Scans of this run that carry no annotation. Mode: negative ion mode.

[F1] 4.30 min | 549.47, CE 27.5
463.39 = 100
464.32 = 24
487.42 = 73
488.39 = 17
531.39 = 54
532.44 = 12

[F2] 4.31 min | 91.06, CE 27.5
59.01 = 4
70.98 = 7
88.89 = 3
90.96 = 100

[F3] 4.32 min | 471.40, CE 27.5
321.25 = 6
339.44 = 4
352.36 = 20
353.48 = 8
356.30 = 17
357.31 = 11
396.27 = 100
397.40 = 26
399.44 = 7
409.39 = 49
410.43 = 12
414.40 = 7
426.19 = 5
427.32 = 55
428.38 = 14
431.35 = 4
439.98 = 5
448.12 = 7
453.36 = 61
454.24 = 19

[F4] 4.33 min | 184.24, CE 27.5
68.98 = 11
89.09 = 41
92.25 = 7
96.95 = 8
101.09 = 8
109.05 = 11
113.24 = 5
114.96 = 5
123.07 = 8
124.93 = 6
126.06 = 5
139.06 = 100
139.95 = 35
141.02 = 32
151.10 = 7
153.05 = 11
162.92 = 6
164.12 = 5
164.93 = 63
165.92 = 10
166.99 = 90
167.82 = 4

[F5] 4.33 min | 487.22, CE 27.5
154.03 = 12
289.11 = 17
330.29 = 18
345.50 = 25
359.27 = 11
361.22 = 84
380.50 = 12
381.53 = 12
383.28 = 53
401.74 = 14
403.15 = 11
418.95 = 31
424.60 = 13
428.20 = 16
442.03 = 36
442.88 = 43
444.22 = 29
446.51 = 14
451.70 = 11
455.00 = 11
455.97 = 17
457.19 = 32
463.83 = 16
465.62 = 17
468.35 = 100
469.31 = 87
470.19 = 62
487.06 = 29

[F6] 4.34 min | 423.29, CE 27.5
154.03 = 100
166.94 = 14
208.22 = 7
305.29 = 4
334.33 = 5
336.10 = 5
344.15 = 6
359.98 = 19
362.33 = 4
368.73 = 6
377.90 = 35
379.09 = 15
380.27 = 15
382.25 = 13
390.12 = 8
400.82 = 11
404.05 = 33
405.07 = 80
406.19 = 39
407.11 = 10

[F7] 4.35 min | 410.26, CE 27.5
128.03 = 54
146.13 = 5
252.16 = 4
281.20 = 100
282.27 = 17
323.04 = 5
365.07 = 7
366.14 = 33
391.28 = 12
392.23 = 14
393.01 = 4

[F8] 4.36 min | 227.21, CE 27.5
167.12 = 19
168.21 = 7
181.11 = 10
182.18 = 14
183.17 = 32
184.14 = 100
185.18 = 11
208.19 = 5
208.96 = 5
227.19 = 18

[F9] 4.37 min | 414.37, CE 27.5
277.08 = 10
321.37 = 19
329.38 = 4
334.81 = 6
339.33 = 88
340.32 = 25
345.55 = 4
350.97 = 4
352.33 = 44
353.25 = 20
355.21 = 10
357.33 = 17
358.44 = 7
368.86 = 10
370.21 = 66
371.13 = 12
384.99 = 8
395.50 = 17
396.29 = 100
397.24 = 39

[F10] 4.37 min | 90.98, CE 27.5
58.97 = 4
70.83 = 8
88.94 = 3
91.02 = 100

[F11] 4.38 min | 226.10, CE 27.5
167.03 = 4
182.11 = 7
184.06 = 100
185.13 = 4

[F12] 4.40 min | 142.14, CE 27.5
71.08 = 2
75.02 = 1
96.92 = 2
98.37 = 1
99.02 = 1
100.07 = 1
100.94 = 4
101.90 = 1
102.94 = 1
113.08 = 2
113.93 = 1
122.96 = 2
125.08 = 1
126.02 = 1
127.11 = 2
133.24 = 2
142.22 = 100

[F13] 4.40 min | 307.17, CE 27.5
245.17 = 5
259.12 = 100
260.31 = 19
261.20 = 83
262.16 = 11
263.12 = 5
279.08 = 7
289.16 = 8

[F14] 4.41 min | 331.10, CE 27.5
162.03 = 35
243.20 = 30
253.17 = 4
269.14 = 63
270.29 = 6
287.13 = 100
288.22 = 12
313.17 = 38
314.26 = 5

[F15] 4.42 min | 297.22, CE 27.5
235.23 = 100
236.29 = 19
279.21 = 57
280.15 = 7

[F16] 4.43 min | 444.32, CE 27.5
127.99 = 45
145.92 = 60
271.14 = 34
314.36 = 11
315.25 = 50
316.30 = 8
338.07 = 4
382.18 = 7
399.41 = 7
400.32 = 52
401.36 = 12
425.10 = 7
426.20 = 100
427.37 = 34

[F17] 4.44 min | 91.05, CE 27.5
58.92 = 6
71.00 = 8
88.89 = 4
90.89 = 100

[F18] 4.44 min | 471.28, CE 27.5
154.12 = 23
317.10 = 11
319.08 = 9
320.35 = 25
341.09 = 38
350.99 = 19
357.48 = 9
361.42 = 10
367.15 = 18
373.35 = 10
382.45 = 12
384.28 = 40
396.36 = 11
399.18 = 18
407.42 = 13
408.26 = 31
409.02 = 18
426.53 = 49
427.34 = 22
428.31 = 13
438.62 = 12
439.49 = 14
440.27 = 25
441.16 = 23
449.51 = 14
453.17 = 100
454.43 = 56
456.13 = 16

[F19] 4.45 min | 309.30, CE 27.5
247.19 = 100
248.31 = 18
265.24 = 4
291.22 = 53
292.19 = 10

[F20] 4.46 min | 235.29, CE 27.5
78.90 = 100
96.99 = 4
172.99 = 5
191.03 = 19
215.76 = 6
217.08 = 5
220.18 = 33

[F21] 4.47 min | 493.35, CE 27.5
373.31 = 11
450.30 = 4
475.20 = 100
476.31 = 28

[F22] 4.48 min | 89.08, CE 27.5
70.97 = 1
88.87 = 100

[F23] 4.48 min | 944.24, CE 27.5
492.40 = 11
618.44 = 25
619.66 = 24
620.33 = 100
621.30 = 38
622.37 = 13
638.26 = 8
739.70 = 22
740.54 = 4
761.26 = 37
762.09 = 9
789.18 = 8
818.11 = 5
838.88 = 8
848.48 = 7
850.24 = 10
851.54 = 12
852.47 = 5
870.40 = 25
871.15 = 61
889.58 = 4
899.99 = 5
907.44 = 8
908.58 = 6
912.50 = 5
919.55 = 13
927.82 = 12
935.15 = 6

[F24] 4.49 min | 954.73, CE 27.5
618.44 = 14
619.81 = 10
642.32 = 22
643.27 = 12
738.60 = 5
771.96 = 6
849.64 = 7
882.18 = 7
917.08 = 8
923.03 = 12
924.34 = 7
924.97 = 5
928.82 = 32
929.67 = 10
930.59 = 6
931.45 = 21
932.30 = 4
933.79 = 7
934.52 = 9
937.45 = 100
938.20 = 5
945.83 = 10

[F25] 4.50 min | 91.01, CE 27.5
59.04 = 5
70.99 = 8
88.89 = 3
90.90 = 100

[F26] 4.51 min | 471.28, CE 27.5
194.95 = 15
291.39 = 5
382.27 = 5
395.48 = 5
425.31 = 5
426.18 = 15
427.35 = 12
428.30 = 5
438.59 = 8
451.95 = 5
453.26 = 100
454.37 = 21

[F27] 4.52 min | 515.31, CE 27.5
411.27 = 23
412.40 = 6
497.22 = 100
498.24 = 26
513.38 = 4

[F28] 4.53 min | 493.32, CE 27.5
373.32 = 33
374.32 = 11
449.19 = 8
457.30 = 14
458.45 = 4
462.24 = 4
475.24 = 100
476.29 = 39

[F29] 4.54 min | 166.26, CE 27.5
59.06 = 5
63.88 = 4
96.84 = 16
121.13 = 37
122.08 = 12
122.91 = 92
124.06 = 9
132.94 = 8
134.96 = 8
136.06 = 11
136.95 = 41
139.14 = 8
147.06 = 9
148.90 = 100
149.91 = 23
150.86 = 15
151.97 = 12
157.21 = 63
166.12 = 48

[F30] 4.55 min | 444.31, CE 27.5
128.09 = 30
146.01 = 41
181.14 = 11
194.01 = 6
225.07 = 19
271.18 = 18
272.35 = 4
314.24 = 34
315.21 = 34
382.28 = 12
398.31 = 5
399.27 = 6
400.27 = 79
401.23 = 19
425.14 = 5
426.21 = 100
427.21 = 28

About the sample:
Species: Rattus norvegicus
Acquired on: Thermo Q Exactive Orbitrap
Material: brain tissue
Method: negative mode, reversed phase C18-PFP
Sample: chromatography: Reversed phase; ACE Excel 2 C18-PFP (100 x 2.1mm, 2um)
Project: Cocaine administration and withdrawal
